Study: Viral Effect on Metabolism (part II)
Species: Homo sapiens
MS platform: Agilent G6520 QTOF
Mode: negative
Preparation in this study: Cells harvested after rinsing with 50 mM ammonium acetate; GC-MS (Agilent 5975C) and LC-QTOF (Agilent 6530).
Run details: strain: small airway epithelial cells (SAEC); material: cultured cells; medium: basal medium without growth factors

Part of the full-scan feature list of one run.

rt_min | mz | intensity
5.21 | 365.108 | 1.1e3
5.23 | 621.303 | 2.9e3
5.23 | 597.303 | 2.7e3
5.23 | 744.952 | 1.6e3
5.23 | 862.556 | 1.6e3
5.23 | 130.061 | 1.5e3
5.23 | 388.129 | 1.3e3
5.24 | 261.053 | 2.8e3
5.24 | 183.008 | 1.4e3
5.24 | 149.043 | 1.4e3
5.24 | 388.814 | 1.2e3
5.24 | 287.102 | 1.1e3
5.26 | 345.089 | 2.2e3
5.26 | 347.009 | 1.1e3
5.26 | 325.181 | 1.0e3
5.28 | 817.576 | 3.2e3
5.28 | 325.020 | 2.9e3
5.29 | 274.053 | 2.9e3
5.29 | 798.560 | 1.5e3
5.29 | 307.012 | 1.5e3
5.29 | 423.095 | 1.5e3
5.29 | 433.292 | 1.1e3
5.29 | 622.309 | 1.1e3
5.29 | 232.923 | 1.1e3
5.33 | 132.997 | 1.1e3
5.33 | 347.085 | 1.0e3
5.34 | 850.501 | 1.1e3
5.36 | 276.049 | 1.1e3
5.36 | 171.102 | 1.1e3
5.38 | 293.096 | 3.3e3
5.38 | 394.975 | 1.8e3
5.38 | 594.963 | 1.7e3
5.38 | 544.964 | 1.7e3
5.38 | 401.127 | 1.6e3
5.39 | 339.033 | 2.9e3
5.39 | 127.051 | 2.8e3
5.39 | 774.555 | 2.5e3
5.39 | 832.508 | 1.3e3
5.39 | 307.015 | 1.0e3
5.39 | 269.044 | 1.0e3
5.41 | 130.088 | 1.0e3
5.43 | 280.984 | 3.2e3
5.44 | 444.972 | 2.0e3
5.44 | 265.148 | 1.6e3
5.44 | 269.247 | 1.2e3
5.44 | 775.559 | 1.1e3
5.46 | 129.089 | 3.5e3
5.46 | 848.496 | 1.1e3
5.48 | 772.544 | 1.8e3
5.49 | 263.040 | 1.6e3
5.49 | 701.512 | 1.3e3
5.49 | 773.541 | 1.1e3
5.49 | 134.973 | 1.0e3
5.51 | 253.219 | 2.0e3
5.53 | 494.968 | 1.7e3
5.53 | 571.286 | 1.3e3
5.53 | 846.499 | 1.2e3
5.53 | 325.181 | 1.1e3
5.54 | 380.975 | 2.2e3
5.54 | 770.533 | 1.4e3
5.56 | 430.974 | 1.8e3
5.56 | 258.921 | 1.1e3
5.56 | 248.054 | 1.1e3
5.58 | 257.049 | 9.9e2
5.59 | 826.502 | 2.4e3
5.59 | 235.181 | 2.4e3
5.59 | 747.534 | 2.2e3
5.59 | 846.491 | 1.1e3
5.61 | 806.493 | 1.3e3
5.61 | 233.002 | 1.2e3
5.61 | 354.853 | 1.2e3
5.63 | 344.980 | 1.3e3
5.63 | 756.476 | 1.1e3
5.64 | 115.040 | 2.1e3
5.64 | 824.488 | 1.6e3
5.64 | 745.518 | 1.0e3
5.66 | 279.081 | 2.8e3
5.66 | 699.493 | 1.0e3
5.66 | 244.986 | 9.9e2
5.68 | 137.025 | 1.6e3
5.69 | 763.522 | 3.3e3
5.69 | 194.987 | 1.2e3
5.71 | 744.516 | 2.3e3
5.79 | 798.470 | 2.7e3
5.79 | 673.479 | 1.3e3
5.81 | 274.057 | 2.1e3
5.81 | 430.976 | 1.5e3
5.83 | 480.970 | 1.6e3
5.83 | 289.075 | 1.2e3
5.86 | 780.478 | 3.0e3
5.86 | 756.477 | 2.5e3
5.86 | 796.451 | 1.1e3
5.89 | 372.108 | 1.7e3
5.89 | 352.038 | 1.6e3
5.89 | 818.469 | 1.2e3
5.89 | 796.460 | 1.0e3
5.91 | 781.480 | 1.7e3
5.91 | 301.071 | 1.5e3
5.91 | 352.855 | 1.1e3
5.93 | 719.505 | 2.4e3
5.93 | 366.052 | 1.6e3
5.94 | 263.038 | 1.6e3
5.94 | 269.249 | 1.2e3
5.94 | 530.965 | 1.0e3
5.98 | 802.555 | 1.3e3
6.01 | 754.462 | 3.3e3
6.01 | 352.037 | 1.5e3
6.01 | 731.467 | 1.4e3
6.01 | 343.080 | 1.0e3
6.01 | 816.573 | 1.0e3
6.04 | 248.053 | 1.1e3
6.06 | 194.056 | 1.3e3
6.06 | 377.087 | 1.1e3
6.08 | 430.972 | 1.7e3
6.09 | 730.465 | 3.1e3
6.09 | 119.136 | 1.3e3
6.11 | 339.199 | 1.0e3
6.14 | 344.981 | 1.3e3
6.14 | 269.246 | 1.0e3
6.16 | 220.065 | 1.2e3
6.19 | 130.992 | 2.6e3
6.19 | 352.041 | 1.4e3
6.19 | 265.025 | 1.1e3
6.21 | 174.059 | 2.1e3
6.21 | 194.939 | 1.3e3
6.21 | 271.014 | 1.0e3
6.21 | 194.986 | 1.0e3
6.23 | 704.449 | 1.7e3
6.24 | 136.937 | 2.0e3
6.24 | 233.001 | 1.6e3
6.24 | 202.054 | 1.5e3
6.24 | 325.184 | 1.2e3
6.26 | 115.076 | 2.5e3
6.26 | 894.944 | 1.5e3
6.26 | 289.070 | 1.3e3
6.26 | 352.035 | 1.1e3
6.26 | 134.973 | 1.1e3
6.29 | 234.048 | 1.3e3
6.29 | 132.936 | 1.1e3
6.34 | 192.069 | 1.1e3
6.36 | 307.016 | 1.3e3
6.36 | 311.171 | 1.1e3
6.38 | 194.056 | 1.2e3
6.38 | 344.985 | 1.2e3
6.39 | 352.856 | 1.3e3
6.41 | 347.085 | 1.1e3
6.43 | 135.971 | 1.3e3
6.43 | 244.985 | 1.1e3
6.44 | 253.074 | 3.1e3
6.44 | 377.084 | 1.5e3
6.44 | 165.033 | 1.1e3
6.46 | 164.036 | 3.5e3
6.46 | 341.027 | 1.3e3
6.46 | 307.016 | 1.3e3
6.48 | 122.967 | 2.3e3
6.48 | 176.983 | 1.7e3
6.48 | 265.149 | 1.5e3
6.48 | 237.091 | 1.1e3
6.49 | 327.016 | 1.4e3
6.51 | 285.045 | 3.4e3
6.51 | 378.097 | 1.0e3
6.51 | 334.143 | 9.9e2
6.51 | 155.946 | 9.8e2
6.53 | 269.045 | 1.5e3
6.53 | 262.073 | 1.4e3
6.53 | 311.168 | 1.3e3
6.53 | 210.918 | 1.0e3
6.54 | 232.923 | 1.4e3
6.54 | 220.063 | 1.3e3
6.54 | 192.068 | 1.1e3
6.54 | 165.028 | 1.1e3
6.56 | 204.913 | 1.5e3
6.56 | 257.046 | 1.4e3
6.58 | 344.986 | 1.4e3
6.58 | 291.101 | 1.2e3
6.59 | 188.939 | 1.5e3
6.59 | 135.971 | 1.2e3
6.61 | 351.093 | 1.3e3
6.61 | 117.069 | 1.0e3
6.63 | 447.270 | 1.1e3
6.63 | 173.957 | 1.1e3
6.63 | 347.083 | 1.0e3
6.64 | 255.027 | 1.9e3
6.66 | 433.291 | 1.4e3
6.66 | 174.957 | 1.2e3
6.68 | 276.048 | 1.4e3
6.68 | 307.019 | 1.2e3
6.68 | 354.853 | 1.2e3
6.69 | 263.044 | 1.9e3
6.69 | 780.027 | 1.2e3
6.69 | 98.952 | 1.1e3
6.69 | 365.108 | 1.0e3
6.71 | 330.979 | 2.3e3
6.71 | 248.052 | 1.8e3
6.71 | 205.053 | 1.7e3
6.71 | 233.002 | 1.6e3
6.71 | 269.248 | 1.2e3
6.73 | 311.171 | 1.1e3
6.74 | 430.974 | 1.8e3
6.74 | 215.036 | 1.8e3
